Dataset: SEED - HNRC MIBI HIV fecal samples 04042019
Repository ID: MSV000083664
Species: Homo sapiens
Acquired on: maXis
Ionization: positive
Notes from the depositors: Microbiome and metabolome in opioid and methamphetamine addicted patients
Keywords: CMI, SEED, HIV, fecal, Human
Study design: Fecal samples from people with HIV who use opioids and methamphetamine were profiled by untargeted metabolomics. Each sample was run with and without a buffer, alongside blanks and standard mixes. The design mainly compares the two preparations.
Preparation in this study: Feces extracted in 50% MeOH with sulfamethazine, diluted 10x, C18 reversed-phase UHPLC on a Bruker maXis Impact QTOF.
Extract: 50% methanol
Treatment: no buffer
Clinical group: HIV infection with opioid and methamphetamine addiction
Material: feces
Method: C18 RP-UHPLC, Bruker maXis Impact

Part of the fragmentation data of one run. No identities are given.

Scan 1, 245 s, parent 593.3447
m/z  INTENSITY
343.171  55.3
344.178  100.0
345.182  20.6
468.257  20.8
469.264  17.9
470.268  5.1
593.344  37.6

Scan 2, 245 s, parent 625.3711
m/z  INTENSITY
301.159  7.6
343.170  8.6
344.178  25.1
345.182  6.0
466.243  5.6
468.258  59.8
469.262  21.8
477.997  4.8
540.015  12.1
558.026  4.2
593.344  45.4
594.348  19.4
622.041  100.0
623.044  26.3

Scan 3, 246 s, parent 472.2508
m/z  INTENSITY
124.076  6.7
168.067  5.8
168.102  4.8
180.103  100.0
181.107  12.4
253.082  5.7
279.095  4.5
303.173  19.3
347.166  15.5
348.166  4.4
470.313  8.2

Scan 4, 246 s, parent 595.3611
m/z  INTENSITY
166.088  5.5
343.171  9.7
344.179  24.7
345.187  60.8
346.190  16.4
469.265  4.1
470.274  100.0
471.277  39.3
472.280  5.5
593.345  7.7
595.361  64.7

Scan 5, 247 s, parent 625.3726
m/z  INTENSITY
301.159  9.3
329.156  4.8
343.171  9.6
344.179  23.9
345.183  7.6
468.259  60.9
469.262  18.7
470.266  4.6
540.015  13.5
593.345  49.5
594.349  20.4
595.355  8.3
622.041  100.0
623.043  22.6

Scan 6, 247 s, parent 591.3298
m/z  INTENSITY
343.171  7.0
344.179  15.6
345.187  57.5
346.190  7.0
470.274  100.0
471.278  17.2

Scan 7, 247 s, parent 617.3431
m/z  INTENSITY
148.075  10.3
190.087  20.0
202.087  37.6
281.167  7.5
315.173  24.8
327.173  22.5
367.170  17.6
448.264  6.5
470.275  9.4
492.256  65.9
493.259  21.0
540.016  6.9
595.360  10.4
617.343  100.0

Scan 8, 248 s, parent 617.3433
m/z  INTENSITY
148.075  14.0
190.087  20.3
202.087  51.5
281.167  7.0
315.173  28.8
327.174  22.5
367.169  23.3
470.275  7.8
478.002  8.8
492.255  74.2
493.260  21.4
540.016  18.5
558.027  6.6
617.343  100.0

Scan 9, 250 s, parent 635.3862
m/z  INTENSITY
100.076  4.5
127.051  6.7
197.094  7.2
214.121  14.4
361.197  17.8
362.200  4.2
447.284  5.4
448.268  100.0
449.271  29.7
465.294  91.7
466.297  30.2
467.299  4.5
635.385  5.5

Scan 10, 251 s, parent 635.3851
m/z  INTENSITY
100.077  4.8
127.051  9.2
197.093  7.7
214.121  17.1
361.197  23.7
362.201  4.3
447.282  5.1
448.267  100.0
449.270  30.0
450.273  6.1
465.293  80.3
466.296  27.6
467.298  4.5

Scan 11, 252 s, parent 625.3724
m/z  INTENSITY
301.159  5.1
343.171  5.7
344.178  17.4
468.257  47.0
469.261  16.9
477.998  5.2
540.015  11.9
558.028  4.3
593.343  36.7
594.347  15.6
622.040  100.0
623.042  26.1

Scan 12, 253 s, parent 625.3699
m/z  INTENSITY
344.177  7.0
468.257  16.7
469.260  5.7
477.994  6.6
540.016  12.4
558.028  4.1
593.344  10.4
594.347  4.8
622.039  100.0
623.042  24.5

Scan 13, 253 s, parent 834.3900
m/z  INTENSITY
180.103  100.0
181.106  10.6
305.189  11.3
530.204  19.8
531.207  6.0

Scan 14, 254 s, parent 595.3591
m/z  INTENSITY
156.012  81.3
172.007  12.1
202.160  12.1
245.167  37.7
261.161  27.2
263.178  24.1
299.179  72.6
300.183  100.0
301.187  23.5
345.186  27.2
470.271  47.0
471.279  19.2
592.329  27.0
595.358  36.3

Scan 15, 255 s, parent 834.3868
m/z  INTENSITY
180.103  100.0
181.106  11.1
305.189  12.7
530.203  20.0
531.206  6.1

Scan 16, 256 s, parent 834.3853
m/z  INTENSITY
180.103  100.0
181.106  10.9
305.188  11.0
530.202  18.8
531.206  5.5

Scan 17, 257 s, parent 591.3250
m/z  INTENSITY
180.103  12.2
299.144  8.2
299.177  100.0
300.182  26.0
344.178  12.3
345.182  17.6
388.288  19.3
466.239  33.5
467.240  12.1
470.271  38.0
471.276  8.5
589.264  21.8
589.326  53.1
591.325  20.1

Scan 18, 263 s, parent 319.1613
m/z  INTENSITY
91.053  30.3
98.005  100.0
100.075  22.0
116.015  83.5
117.069  20.6
127.049  47.8
129.068  13.5
131.084  20.8
157.100  10.9
159.021  30.0
214.117  11.0
247.116  13.6
252.174  15.7
303.115  25.1

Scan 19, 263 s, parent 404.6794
m/z  INTENSITY
91.052  9.4
98.005  100.0
100.074  16.5
116.015  12.6
117.068  10.9
122.060  9.5
127.049  33.3
129.068  10.8
156.045  9.7
180.102  12.8
197.091  22.5
214.118  25.9
250.158  34.3
251.159  10.9

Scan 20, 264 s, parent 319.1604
m/z  INTENSITY
91.053  30.7
98.004  100.0
99.013  10.0
100.074  21.7
101.070  10.5
116.015  82.5
117.068  18.8
127.048  42.0
129.068  12.0
131.084  19.5
159.020  26.6
214.117  10.2
252.173  14.6
303.114  23.6

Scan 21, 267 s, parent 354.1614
m/z  INTENSITY
91.053  14.9
98.003  100.0
100.074  18.5
116.015  32.1
117.068  23.7
127.048  10.9
131.083  15.5
138.035  16.1
181.041  7.3
210.085  6.7
212.099  6.8
252.173  26.5
253.176  6.3
303.115  7.1

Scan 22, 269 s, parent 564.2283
m/z  INTENSITY
69.032  21.2
108.041  7.0
113.057  29.4
136.072  4.5
156.007  100.0
157.010  7.9
158.004  4.7
162.087  4.4
202.154  6.0
218.149  8.8
241.095  31.2
242.098  4.2
408.188  41.7
409.191  11.2

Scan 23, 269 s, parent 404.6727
m/z  INTENSITY
91.052  13.8
98.003  100.0
100.072  10.3
116.013  24.1
117.066  12.4
127.047  46.3
131.082  12.2
156.008  19.3
172.038  11.3
197.087  19.7
203.079  8.0
214.114  25.1
304.136  10.9
361.184  23.6

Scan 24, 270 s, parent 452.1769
m/z  INTENSITY
92.047  5.0
108.042  19.5
110.068  4.5
136.073  5.4
145.061  4.1
156.007  100.0
157.010  5.6
162.087  6.1
217.141  5.0
218.149  5.5
241.096  7.5
408.187  5.1

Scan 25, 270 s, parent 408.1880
m/z  INTENSITY
91.052  10.0
98.003  50.6
99.006  12.6
99.999  16.5
108.041  11.5
116.013  19.2
117.067  14.5
127.047  39.1
128.051  9.3
131.082  12.7
156.007  100.0
197.088  10.6
214.115  11.4
304.137  9.6

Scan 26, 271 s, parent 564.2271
m/z  INTENSITY
69.031  25.9
108.041  8.4
113.056  31.3
136.072  4.7
156.007  100.0
157.009  7.5
202.153  8.7
217.139  4.5
218.149  7.5
241.094  29.0
261.153  4.4
391.216  6.7
408.186  36.1
409.188  9.0

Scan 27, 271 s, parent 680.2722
m/z  INTENSITY
69.031  20.6
113.056  58.3
156.007  38.6
202.153  10.3
240.080  10.1
241.094  24.7
245.158  15.5
263.171  11.5
288.047  65.4
289.049  10.7
392.193  89.7
393.194  24.9
524.232  100.0
525.234  29.5

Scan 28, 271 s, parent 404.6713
m/z  INTENSITY
91.052  7.6
98.003  100.0
99.998  5.3
100.071  7.4
116.012  20.1
117.066  10.8
127.046  37.5
129.067  7.5
131.080  9.4
159.016  5.1
197.087  20.6
214.113  20.6
268.167  5.2
361.187  14.2

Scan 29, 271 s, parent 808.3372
m/z  INTENSITY
98.002  11.0
214.113  7.8
491.257  9.4
545.246  14.2
561.240  13.0
562.268  13.1
578.270  12.2
606.263  100.0
607.264  40.8
608.265  9.1
622.256  30.3
623.260  14.5
640.267  9.4
808.337  26.0

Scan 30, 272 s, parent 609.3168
m/z  INTENSITY
180.096  100.0
181.101  11.9
263.169  4.7
303.163  19.2
304.165  4.6
305.178  5.7
484.233  4.3

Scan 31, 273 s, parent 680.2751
m/z  INTENSITY
69.032  25.8
113.057  57.4
156.008  38.0
180.097  12.3
241.096  29.8
263.171  12.2
288.047  62.4
392.194  95.8
393.198  24.2
524.234  100.0
525.239  32.8
590.232  18.4
677.300  24.8
678.306  13.1

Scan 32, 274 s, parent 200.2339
m/z  INTENSITY
116.141  22.7
200.234  100.0

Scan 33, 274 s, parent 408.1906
m/z  INTENSITY
98.004  7.3
108.042  14.8
125.105  13.8
136.073  10.8
145.062  7.0
156.008  100.0
157.010  8.8
162.090  5.2
217.141  4.1
218.150  6.3
234.168  4.7
241.096  10.2
253.186  4.5
408.194  5.8

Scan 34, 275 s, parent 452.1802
m/z  INTENSITY
92.046  6.5
108.042  14.8
120.080  5.5
136.074  6.8
145.062  8.4
146.096  5.8
156.008  100.0
157.011  8.7
162.088  6.9
172.002  6.6
202.155  23.3
206.114  17.9
241.100  6.2
279.202  5.9

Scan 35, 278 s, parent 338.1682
m/z  INTENSITY
91.052  16.1
94.063  8.9
98.004  100.0
99.008  7.6
100.075  25.1
116.015  56.0
117.068  12.7
125.067  8.3
131.084  9.2
139.085  45.4
151.085  88.4
160.110  8.4
196.106  33.1
252.172  21.4

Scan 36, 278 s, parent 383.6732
m/z  INTENSITY
91.053  17.3
98.004  100.0
99.008  10.1
116.015  18.1
117.069  12.7
127.048  29.5
131.085  10.1
138.035  15.2
140.052  11.3
145.096  10.9
156.046  31.5
169.077  18.1
187.087  33.6
252.174  18.1

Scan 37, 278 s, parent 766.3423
m/z  INTENSITY
98.004  12.8
422.243  10.9
465.248  17.6
519.241  44.3
520.244  18.1
536.268  67.9
537.272  20.9
580.257  100.0
581.260  40.6
582.261  8.2
762.761  9.0
763.099  14.7
763.436  10.4
766.340  8.4

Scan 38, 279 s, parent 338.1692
m/z  INTENSITY
91.052  18.1
94.065  12.6
98.005  100.0
99.009  16.8
100.075  27.1
116.016  48.1
117.069  22.5
120.078  10.8
139.085  49.5
151.086  76.7
152.091  9.5
196.106  27.0
250.155  8.8
252.176  10.7

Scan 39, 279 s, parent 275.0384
m/z  INTENSITY
91.052  13.0
129.066  17.8
132.087  5.0
158.975  100.0
159.980  10.3
160.971  62.0
176.145  11.1
240.064  4.6

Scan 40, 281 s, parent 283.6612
m/z  INTENSITY
91.053  14.6
117.068  9.8
131.085  10.1
140.052  100.0
141.055  7.6
171.094  19.6
197.075  5.6
252.174  5.9

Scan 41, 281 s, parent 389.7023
m/z  INTENSITY
91.054  19.6
98.005  100.0
100.074  14.4
116.015  27.9
127.050  70.5
140.051  17.5
171.097  13.4
173.129  14.0
197.090  20.9
214.119  35.7
250.160  16.5
260.109  14.5
304.141  15.8
361.194  21.4

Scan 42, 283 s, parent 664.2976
m/z  INTENSITY
69.033  14.4
113.059  37.7
156.011  36.8
202.159  7.2
241.101  22.5
254.050  10.3
263.177  8.0
272.060  16.6
392.203  100.0
393.206  23.9
394.203  6.0
490.242  13.6
508.253  20.6
509.255  7.2

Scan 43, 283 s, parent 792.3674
m/z  INTENSITY
98.006  7.5
446.248  5.5
448.264  7.3
463.275  4.8
491.270  7.5
545.264  10.8
562.291  9.3
606.281  100.0
607.284  39.8
608.283  10.9
792.366  15.3

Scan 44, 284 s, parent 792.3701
m/z  INTENSITY
98.006  8.2
446.250  5.7
448.265  7.7
463.277  4.8
491.272  7.7
545.266  11.6
562.293  9.2
606.283  100.0
607.286  38.5
608.285  10.6
792.369  14.7

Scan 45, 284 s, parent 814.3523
m/z  INTENSITY
442.161  1.7
628.265  8.8
629.270  3.4
641.296  3.3
642.299  1.2
756.309  26.4
757.312  11.8
758.312  4.8
759.313  1.8
814.352  100.0

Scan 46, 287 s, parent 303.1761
m/z  INTENSITY
124.077  7.7
148.078  8.5
166.089  11.5
214.113  7.1
215.121  22.5
215.158  6.3
226.127  6.8
227.123  5.7
228.130  10.8
229.136  9.9
230.145  14.2
243.153  100.0
244.156  14.8
303.176  22.2

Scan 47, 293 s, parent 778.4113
m/z  INTENSITY
89.060  11.0
133.087  22.4
144.078  13.3
166.091  12.4
177.114  14.8
448.268  10.7
590.308  100.0
591.311  35.5
608.319  31.0
609.322  12.2
775.954  24.3
776.204  34.2
776.456  25.6
776.707  19.7

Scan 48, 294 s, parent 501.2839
m/z  INTENSITY
100.078  8.5
127.050  29.3
140.053  31.8
157.100  7.7
171.096  29.3
214.121  29.7
288.158  10.6
331.193  100.0
331.694  52.8
332.195  12.9
358.218  10.9
448.264  42.6
449.270  10.0
483.330  17.4

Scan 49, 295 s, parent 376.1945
m/z  INTENSITY
91.053  10.9
100.074  7.6
117.068  9.5
127.049  25.9
131.085  10.9
140.051  100.0
141.056  8.2
143.084  5.3
171.092  33.5
197.091  6.7
214.116  10.2
361.189  13.9
362.193  5.3

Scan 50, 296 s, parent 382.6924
m/z  INTENSITY
91.053  7.4
100.074  7.7
117.067  7.7
127.049  21.1
131.083  11.5
140.051  100.0
141.054  7.4
143.083  6.0
157.101  5.3
171.093  28.0
197.089  8.5
214.115  11.4
253.076  6.4
361.191  6.6

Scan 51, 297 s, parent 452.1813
m/z  INTENSITY
108.042  16.3
120.079  11.7
124.037  37.8
129.068  10.6
146.093  11.1
164.104  5.6
172.003  100.0
173.005  11.4
202.156  20.2
220.168  13.3
237.192  22.8
257.094  9.8
263.174  6.6
408.192  7.2

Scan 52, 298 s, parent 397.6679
m/z  INTENSITY
91.052  12.2
98.004  100.0
127.047  10.5
131.083  12.9
138.034  28.4
140.049  20.1
155.025  33.6
169.076  17.0
187.086  17.3
195.055  15.5
213.065  11.0
250.098  16.1
252.169  16.3
268.106  25.0

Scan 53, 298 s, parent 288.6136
m/z  INTENSITY
84.079  100.0
85.082  16.7
143.005  51.0
166.085  19.7
214.047  19.1
227.135  13.4
238.064  15.4
245.145  21.1
247.035  12.8
277.025  20.3

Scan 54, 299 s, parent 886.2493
m/z  INTENSITY
87.042  13.6
89.058  43.6
102.065  24.6
124.077  30.0
131.068  11.2
133.084  100.0
144.073  13.5
146.091  17.9
155.096  19.6
166.087  15.9
177.109  48.4
210.112  11.0
221.135  16.9
886.249  78.0

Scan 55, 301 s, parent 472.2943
m/z  INTENSITY
89.057  23.4
95.083  15.3
98.980  22.0
107.083  12.0
135.079  13.7
135.112  12.0
147.114  13.9
166.084  11.1
217.152  21.8
227.137  11.7
429.253  31.1
439.348  13.1
470.280  31.5
472.295  100.0

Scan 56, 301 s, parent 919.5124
m/z  INTENSITY
87.042  15.5
89.057  75.6
102.064  15.7
117.087  12.3
124.076  37.7
133.082  100.0
144.073  28.5
146.089  17.1
166.085  19.3
168.102  13.3
177.109  31.7
188.098  13.8
392.192  11.7
919.516  52.8

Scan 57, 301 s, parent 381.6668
m/z  INTENSITY
91.051  16.9
98.002  100.0
100.072  16.1
116.012  37.6
117.065  14.3
127.046  64.3
131.081  18.0
140.048  34.0
157.074  10.1
159.017  11.7
197.085  19.9
214.112  28.7
252.167  13.5
361.182  18.9

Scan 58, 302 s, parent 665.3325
m/z  INTENSITY
89.056  61.2
124.077  26.4
133.081  91.4
144.072  100.0
146.090  24.3
166.084  85.2
177.106  76.6
188.096  62.3
210.110  54.4
214.045  18.1
221.131  30.7
232.122  37.6
254.135  26.7
657.350  16.5

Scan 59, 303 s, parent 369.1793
m/z  INTENSITY
91.052  15.9
100.071  12.6
117.065  15.7
127.046  22.5
131.081  13.9
138.033  17.3
140.048  100.0
141.057  12.4
169.076  5.2
171.090  27.5
197.088  6.0
214.110  11.5
278.147  10.8
361.188  6.2

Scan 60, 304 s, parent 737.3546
m/z  INTENSITY
100.072  4.9
133.083  7.2
188.099  4.2
448.246  18.5
449.258  4.7
465.276  10.8
466.276  6.8
480.198  6.3
491.254  22.3
492.255  6.8
509.276  4.7
567.269  100.0
568.274  41.0
569.277  7.2
